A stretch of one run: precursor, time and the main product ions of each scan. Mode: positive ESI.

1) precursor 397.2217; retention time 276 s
[397.2273, 56] [395.1893, 58] [379.2437, 100] [361.2318, 86] [297.1465, 50] [280.1191, 56] [239.1619, 47] [239.1335, 56] [209.1183, 56] [171.1073, 46] [149.0933, 45] [135.0786, 63] [123.1191, 79] [99.0456, 45]

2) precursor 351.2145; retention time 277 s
[351.2149, 100] [349.1941, 25] [334.2474, 15] [334.2147, 17] [333.1942, 15] [317.2204, 16] [295.1485, 17] [264.1529, 15] [253.0759, 15] [236.1027, 20] [162.0843, 15] [156.1066, 16] [122.0669, 15] [83.0916, 18]

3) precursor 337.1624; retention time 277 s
[337.1621, 100] [335.1794, 40] [329.6583, 32] [309.2162, 40] [305.1362, 34] [265.1046, 43] [247.1370, 32] [238.1660, 38] [167.1196, 32] [163.0424, 35] [133.1033, 37] [125.0618, 38] [123.1146, 40] [111.1180, 33]

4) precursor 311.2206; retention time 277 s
[311.2188, 100] [309.2073, 34] [294.2186, 31] [293.2099, 60] [282.1357, 32] [276.2050, 28] [257.1840, 39] [211.1687, 28] [195.1347, 31] [194.1611, 34] [149.0942, 37] [109.1011, 27] [105.0721, 42] [99.0817, 28]

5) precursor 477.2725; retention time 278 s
[477.2785, 96] [475.2657, 100] [459.2571, 61] [441.2476, 32] [280.1375, 21] [265.1553, 20] [261.1918, 20] [235.1304, 29] [235.0652, 24] [227.1296, 32] [215.1275, 57] [160.1135, 20] [151.1099, 24] [137.0588, 22]

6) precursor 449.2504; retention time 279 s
[449.2513, 100] [447.2344, 34] [433.2512, 15] [431.2585, 13] [354.1508, 12] [351.2126, 14] [349.6719, 11] [297.1360, 14] [295.1519, 16] [250.1274, 11] [249.1408, 14] [133.0656, 12] [121.1024, 11] [121.0696, 12]

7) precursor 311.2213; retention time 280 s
[311.2181, 82] [295.2371, 67] [295.1909, 57] [293.2079, 100] [292.2017, 51] [276.2052, 55] [260.1228, 51] [248.0940, 58] [247.0836, 55] [209.1195, 77] [202.1049, 53] [183.1390, 53] [161.0960, 57] [139.0769, 72]

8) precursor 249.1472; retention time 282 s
[249.1438, 100] [237.1055, 15] [235.1839, 14] [228.0829, 16] [227.0393, 15] [218.0831, 15] [190.0856, 16] [168.0993, 16] [157.1016, 14] [136.0733, 16] [133.0642, 16] [125.0977, 16] [121.1045, 16] [99.0483, 16]

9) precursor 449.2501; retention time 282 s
[449.2489, 100] [447.2371, 53] [433.2572, 21] [430.7044, 18] [351.2151, 24] [334.1797, 25] [333.2030, 18] [319.1511, 19] [249.1497, 24] [248.1347, 19] [238.1137, 17] [227.1192, 22] [209.1165, 18] [183.1001, 18]

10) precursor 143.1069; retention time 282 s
[143.1088, 100] [125.0968, 26] [107.0855, 27] [101.0007, 15] [97.9907, 13] [97.1013, 23] [83.0825, 21]

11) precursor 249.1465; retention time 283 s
[249.1481, 100] [233.1476, 23] [228.0922, 23] [227.1055, 32] [209.0715, 26] [202.0826, 21] [173.0978, 30] [169.0856, 25] [149.0933, 20] [125.0990, 29] [117.0717, 24] [109.0696, 27] [95.0456, 33] [93.0694, 22]

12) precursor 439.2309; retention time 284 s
[439.2311, 100] [437.2517, 29] [423.2330, 24] [419.2292, 23] [411.7173, 20] [305.1744, 18] [304.1508, 18] [293.2322, 19] [253.1382, 27] [251.1283, 19] [169.0882, 19] [167.1097, 35] [155.1394, 18] [95.0902, 19]

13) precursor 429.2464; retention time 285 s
[429.2461, 44] [429.2407, 100] [427.2735, 32] [411.2875, 32] [411.2469, 38] [395.2761, 35] [393.2234, 28] [322.1147, 29] [246.1379, 32] [133.1086, 33] [133.0666, 35] [123.0825, 39] [93.0719, 31] [84.0530, 29]

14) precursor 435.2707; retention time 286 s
[435.2709, 100] [433.2546, 19] [433.2199, 19] [417.2550, 7] [416.2817, 7] [400.2457, 5] [361.7218, 5] [331.1179, 5] [217.0975, 6] [209.0684, 5] [208.1094, 5] [189.1631, 5] [167.1059, 5] [112.1134, 5]

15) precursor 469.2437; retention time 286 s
[469.2382, 100] [467.2948, 15] [467.2599, 33] [435.2688, 16] [307.1848, 17] [267.1141, 15] [255.1038, 16] [249.1446, 17] [223.1346, 29] [205.1603, 19] [183.1068, 18] [180.0796, 15] [143.0996, 17] [133.0665, 21]

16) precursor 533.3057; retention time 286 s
[533.3025, 100] [531.2693, 42] [517.3055, 32] [515.3414, 20] [419.2320, 23] [416.2314, 21] [415.2321, 31] [291.1624, 20] [263.1219, 24] [255.1785, 21] [249.1479, 22] [198.1061, 23] [185.1164, 19] [161.0961, 24]

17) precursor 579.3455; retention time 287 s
[579.3484, 100] [577.3330, 85] [561.3470, 19] [519.2853, 21] [437.2590, 22] [421.1817, 22] [381.1919, 23] [373.1818, 22] [339.1718, 25] [311.2154, 19] [225.1651, 23] [133.0667, 25] [107.0547, 19] [97.0719, 19]

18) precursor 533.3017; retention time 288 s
[533.3032, 100] [517.3129, 33] [515.2845, 24] [489.2672, 26] [479.3101, 24] [475.2689, 23] [433.2582, 23] [415.2354, 28] [373.2206, 23] [317.2061, 23] [267.1542, 23] [265.1425, 24] [214.1408, 25] [205.0815, 23]

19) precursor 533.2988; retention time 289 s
[533.3047, 100] [531.2935, 59] [531.2599, 23] [516.2818, 18] [515.2864, 31] [477.2928, 24] [417.2316, 18] [359.2021, 21] [245.1380, 19] [231.1232, 22] [227.1268, 16] [217.1087, 16] [213.1089, 23] [184.0799, 29]

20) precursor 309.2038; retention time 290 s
[309.2037, 100] [307.1485, 19] [293.2093, 16] [291.1919, 31] [275.1998, 23] [273.1589, 17] [270.1412, 17] [193.1218, 26] [191.1039, 24] [165.0853, 25] [143.1102, 17] [143.0888, 15] [105.0732, 15] [99.0444, 16]

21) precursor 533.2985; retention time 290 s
[533.3049, 100] [531.2922, 53] [531.2525, 41] [518.3257, 32] [475.2725, 30] [373.1931, 35] [345.1877, 28] [335.1826, 36] [245.1275, 33] [227.1250, 44] [217.1125, 36] [209.1231, 32] [184.0724, 36] [101.0592, 32]

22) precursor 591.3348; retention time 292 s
[589.2957, 92] [573.3256, 95] [556.3122, 62] [555.3069, 50] [387.2380, 100] [385.2149, 39] [377.1971, 40] [253.1418, 45] [245.1382, 38] [243.1156, 46] [227.1284, 39] [184.0739, 50] [171.0992, 37] [128.1205, 38]

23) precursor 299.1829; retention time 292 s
[299.1846, 100] [292.1369, 17] [284.1428, 14] [275.2606, 16] [257.2465, 31] [245.0350, 14] [240.2348, 25] [238.1874, 14] [206.2010, 13] [169.1062, 16] [139.1122, 15] [137.1391, 19] [135.1154, 34] [123.0837, 15]

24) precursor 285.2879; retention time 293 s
[285.2895, 98] [269.2039, 6] [268.1647, 6] [267.2962, 5] [249.1524, 6] [245.0685, 5] [241.2337, 16] [240.2327, 100] [231.0711, 5] [211.2068, 5] [122.1064, 5] [105.0708, 5] [103.1216, 5] [97.0680, 6]

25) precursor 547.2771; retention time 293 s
[547.2843, 100] [545.3298, 64] [545.2781, 42] [529.2593, 30] [507.7445, 25] [493.2813, 41] [415.2286, 62] [375.1815, 26] [373.1806, 27] [359.1639, 42] [281.1881, 38] [265.1327, 27] [227.1296, 40] [173.0663, 24]

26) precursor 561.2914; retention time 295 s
[559.3156, 50] [558.3615, 28] [544.2731, 53] [543.2842, 100] [525.2678, 60] [401.2137, 67] [387.2035, 81] [373.1838, 81] [369.1880, 37] [351.1806, 26] [245.1432, 37] [227.1277, 71] [213.1111, 86] [199.0961, 32]

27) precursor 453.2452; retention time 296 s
[453.2447, 100] [451.2675, 23] [383.1742, 10] [351.2126, 11] [314.1895, 10] [259.1716, 10] [227.0592, 12] [223.1284, 13] [219.1031, 11] [211.0921, 10] [183.1015, 12] [166.0976, 16] [141.0919, 16] [99.0444, 11]

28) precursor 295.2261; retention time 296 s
[292.1404, 62] [282.1824, 51] [277.2164, 71] [259.2018, 61] [241.1945, 100] [240.1397, 51] [214.1698, 56] [209.1166, 65] [168.1484, 53] [149.0228, 56] [148.0755, 55] [119.0807, 52] [99.0444, 61] [95.0874, 53]

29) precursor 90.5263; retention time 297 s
[88.0240, 100] [79.0180, 53]

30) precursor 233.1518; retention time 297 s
[233.1516, 100] [215.0729, 19] [210.1019, 23] [194.1308, 19] [189.1305, 21] [174.0932, 20] [173.0997, 20] [172.0956, 59] [170.0616, 25] [164.0696, 22] [130.0863, 24] [97.1014, 20] [87.0501, 23] [85.0621, 19]

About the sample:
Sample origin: Homo sapiens
MS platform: maXis
Preparation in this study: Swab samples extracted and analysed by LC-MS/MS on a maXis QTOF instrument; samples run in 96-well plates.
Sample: material: skin of right hand
Dataset: Amazon skin and environmental samples
